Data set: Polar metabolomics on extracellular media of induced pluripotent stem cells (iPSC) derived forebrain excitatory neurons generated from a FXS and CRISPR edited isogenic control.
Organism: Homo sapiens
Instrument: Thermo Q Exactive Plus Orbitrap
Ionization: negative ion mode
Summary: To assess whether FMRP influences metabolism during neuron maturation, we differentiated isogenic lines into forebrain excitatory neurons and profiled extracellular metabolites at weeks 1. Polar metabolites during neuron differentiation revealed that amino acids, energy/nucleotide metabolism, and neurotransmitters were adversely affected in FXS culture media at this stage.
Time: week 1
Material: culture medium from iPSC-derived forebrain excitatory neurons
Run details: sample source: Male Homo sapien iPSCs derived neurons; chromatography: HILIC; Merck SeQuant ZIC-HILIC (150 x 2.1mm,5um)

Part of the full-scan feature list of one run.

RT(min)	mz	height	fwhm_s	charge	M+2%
8.25	367.105	2.5e6	18	1	3
8.25	365.052	3.4e5	31	-	-
8.27	161.045	8.2e5	43	1	-
8.27	366.109	6.6e5	18	-	-
8.27	85.028	3.0e5	36	-	-
8.29	76.969	5.4e5	12	-	-
8.29	195.050	3.1e5	14	-	-
8.32	325.125	9.3e5	10	1	-
8.32	322.113	8.8e5	11	1	-
8.34	121.028	3.3e5	88	-	-
8.37	145.061	1.9e7	14	1	-
8.37	193.035	9.3e6	14	1	1
8.37	127.050	1.7e6	14	1	-
8.37	313.113	1.0e6	11	1	-
8.37	113.023	9.2e5	26	1	-
8.37	124.006	7.9e5	13	-	-
8.37	76.969	5.6e5	6	-	-
8.37	167.043	3.8e5	17	-	-
8.37	165.018	3.2e5	16	-	-
8.39	175.024	3.5e5	13	-	-
8.41	109.039	1.3e6	20	-	-
8.44	128.034	1.9e6	22	-	-
8.46	487.179	5.7e6	12	1	4
8.46	131.045	7.3e5	17	-	-
8.46	266.088	4.9e5	15	1	-
8.47	466.124	3.8e5	12	1	-
8.49	76.969	5.2e5	17	-	-
8.49	136.051	4.5e5	13	-	-
8.51	535.152	4.7e5	11	1	7
8.51	134.046	3.9e5	56	-	-
8.54	473.163	1.3e6	12	1	-
8.56	341.109	9.2e6	14	1	3
8.56	118.040	5.6e5	10	-	-
8.58	683.226	5.2e5	7	1	8
8.58	80.964	4.0e5	74	-	-
8.59	496.179	3.4e6	16	1	5
8.59	404.105	1.9e6	13	1	4
8.59	377.086	7.4e5	14	1	33
8.59	363.091	2.9e5	13	1	-
8.61	460.168	3.9e5	10	1	-
8.63	83.024	8.2e5	23	-	-
8.71	446.152	3.5e6	12	1	4
8.73	104.034	9.6e6	6	1	-
8.73	128.034	8.7e5	19	-	-
8.82	104.034	1.3e7	7	1	-
8.82	74.023	2.0e6	16	1	-
8.82	132.056	1.4e6	36	-	-
8.82	109.039	1.3e6	30	1	-
8.82	91.029	6.9e5	58	1	-
8.82	122.035	5.9e5	22	-	-
8.82	136.051	5.4e5	16	-	-
8.82	134.035	5.2e5	26	-	-
8.82	92.024	5.2e5	22	-	-
8.82	130.040	5.1e5	40	-	-
8.82	108.019	3.3e5	9	-	-
8.82	111.019	2.9e5	110	-	-
8.85	231.060	2.0e6	13	1	-
8.85	118.040	6.4e5	16	1	-
8.85	151.062	6.3e5	12	-	-
8.85	148.051	6.0e5	43	-	-
8.85	120.056	4.9e5	65	1	-
8.85	147.067	3.3e5	22	-	-
8.87	174.040	2.9e6	10	1	-
8.87	281.087	9.6e5	16	1	-
8.87	76.969	5.7e5	12	-	-
8.87	189.012	4.3e5	14	-	-
8.87	146.045	3.5e5	12	-	-
8.87	130.050	2.8e5	14	-	-
8.92	134.046	3.8e5	47	-	-
8.94	136.042	3.2e5	6	-	-
8.97	104.034	6.4e6	7	-	-
8.97	112.039	3.5e5	63	-	-
9.02	132.029	5.3e5	13	-	-
9.09	109.040	8.1e5	4	-	-
9.09	76.969	6.0e5	35	-	-
9.11	130.086	3.8e6	36	-	-
9.16	90.970	3.2e5	106	-	-
9.19	109.039	1.1e6	6	-	-
9.21	132.056	1.3e6	23	-	-
9.21	294.083	9.0e5	12	1	3
9.21	118.040	6.2e5	15	-	-
9.21	91.029	5.7e5	22	1	-
9.21	130.040	4.9e5	28	1	-
9.21	136.051	4.6e5	10	-	-
9.28	112.039	6.1e5	19	1	-
9.31	136.051	3.8e5	31	1	-
9.33	118.040	5.3e5	16	1	-
9.33	172.957	4.3e5	31	-	-
9.41	109.040	9.2e5	16	-	-
9.48	130.086	4.1e6	6	-	-
9.48	132.056	9.1e5	6	-	-
9.48	133.013	3.7e5	9	-	-
9.48	126.935	3.0e5	16	-	-
9.48	72.992	2.7e5	9	-	-
9.55	193.024	3.3e5	22	-	-
9.55	126.935	3.0e5	16	-	-
9.57	101.023	7.4e5	10	-	-
9.57	133.013	5.7e5	6	-	-
9.57	91.029	4.3e5	13	-	-
9.60	130.086	3.4e6	6	-	-
9.60	75.007	2.7e5	9	-	-
9.62	89.023	1.3e6	52	1	-
9.65	103.002	1.1e6	23	-	-
9.65	72.992	6.2e5	7	-	-
9.67	603.091	6.7e5	21	-	-
9.67	157.013	4.7e5	23	1	-
9.70	193.035	5.2e7	23	1	1
9.70	113.023	3.9e6	23	1	1
9.70	394.068	6.3e5	16	-	-
9.70	76.969	4.7e5	6	-	-
9.70	625.086	3.7e5	22	-	-
9.72	409.060	3.2e6	29	-	-
9.72	395.064	2.5e6	16	1	4
9.72	131.034	2.2e6	16	1	-
9.72	109.039	1.0e6	23	-	-
9.72	85.028	6.9e5	20	1	-
9.72	72.992	6.4e5	9	-	-
9.72	163.024	5.7e5	23	-	-
9.72	148.051	4.6e5	28	-	-
9.72	122.035	4.0e5	6	-	-
9.72	75.007	3.0e5	9	-	-
9.77	175.024	1.9e6	25	-	-
9.77	387.078	1.3e6	20	-	-
9.77	89.023	1.2e6	42	-	-
9.77	93.033	4.9e5	119	-	-
9.77	410.064	4.7e5	29	-	-
9.79	133.013	1.4e6	19	1	-
9.79	80.964	3.9e5	154	-	-
9.79	193.044	3.7e5	13	-	-
9.82	136.050	2.9e5	7	-	-
9.96	179.055	1.1e6	13	1	-
9.99	109.040	8.0e5	15	-	-
9.99	90.008	3.0e5	16	-	-
10.04	76.969	5.5e5	65	-	-
10.08	136.051	3.5e5	9	-	-
10.11	134.046	3.3e5	17	-	-
10.13	130.086	3.5e6	74	-	-
10.16	91.029	4.6e5	10	-	-
10.18	154.061	1.6e6	38	1	-
10.18	166.053	4.4e5	16	-	-
10.20	109.039	7.6e5	4	-	-
10.20	134.046	3.4e5	51	-	-
10.20	120.056	3.3e5	36	-	-
10.23	136.051	2.9e5	7	-	-
10.23	118.050	2.7e5	52	-	-
10.25	96.968	4.2e5	23	-	-
10.32	281.108	7.4e5	26	1	-
10.32	172.957	3.1e5	57	-	-
10.33	263.097	6.8e5	32	-	-
10.35	126.935	3.3e5	42	-	-
10.45	109.040	1.0e6	17	-	-
10.45	136.051	3.7e5	13	1	-
10.49	78.958	2.8e5	44	-	-
10.71	132.056	1.0e6	48	-	-
10.71	91.029	6.9e5	35	-	-
10.71	96.968	4.2e5	6	-	-
10.71	136.051	4.0e5	7	-	-
10.71	147.067	3.4e5	55	-	-
10.88	132.056	1.4e6	22	-	-
10.88	109.040	1.2e6	19	-	-
10.88	118.040	7.0e5	13	-	-
10.88	122.035	6.7e5	13	1	-
10.88	148.051	6.4e5	83	-	-
10.88	130.040	6.0e5	28	-	-
10.88	134.035	5.6e5	42	1	-
10.88	136.051	5.4e5	12	-	-
10.88	90.008	5.3e5	13	-	-
10.88	120.056	5.1e5	54	-	-
10.88	107.024	3.4e5	13	-	-
10.88	93.008	2.9e5	13	-	-
10.88	81.044	2.8e5	76	-	-
10.91	96.959	2.4e6	4	-	-
10.93	96.968	3.7e5	7	-	-
10.93	118.941	2.9e5	7	-	-
10.96	254.991	1.8e6	8	1	1
10.96	89.023	7.5e5	20	-	-
10.96	82.028	3.5e5	118	-	-
10.98	91.029	5.1e5	26	-	-
10.98	352.959	4.3e5	9	1	5
11.00	98.963	3.0e5	6	-	-
11.03	130.086	3.0e6	16	-	-
11.05	216.909	1.2e6	18	-	-
11.05	138.970	3.3e5	18	-	-
11.08	96.959	4.0e7	10	-	-
11.08	194.927	1.1e7	13	1	9
11.08	98.955	1.8e6	15	-	-
11.08	89.023	6.5e5	6	-	-
11.08	98.963	3.6e5	7	-	-
11.08	97.958	3.1e5	15	-	-
11.08	336.859	2.7e5	15	-	-
11.15	174.937	8.2e5	18	-	-
11.17	130.086	2.9e6	176	-	-
11.20	191.019	4.9e5	7	-	-
11.20	118.941	3.4e5	16	-	-
11.22	83.024	6.7e5	35	-	-
11.27	96.968	3.5e5	10	-	-
11.30	132.056	9.7e5	54	-	-
11.30	109.040	9.3e5	9	-	-
11.32	118.040	5.0e5	38	1	-
11.32	130.040	4.5e5	26	-	-
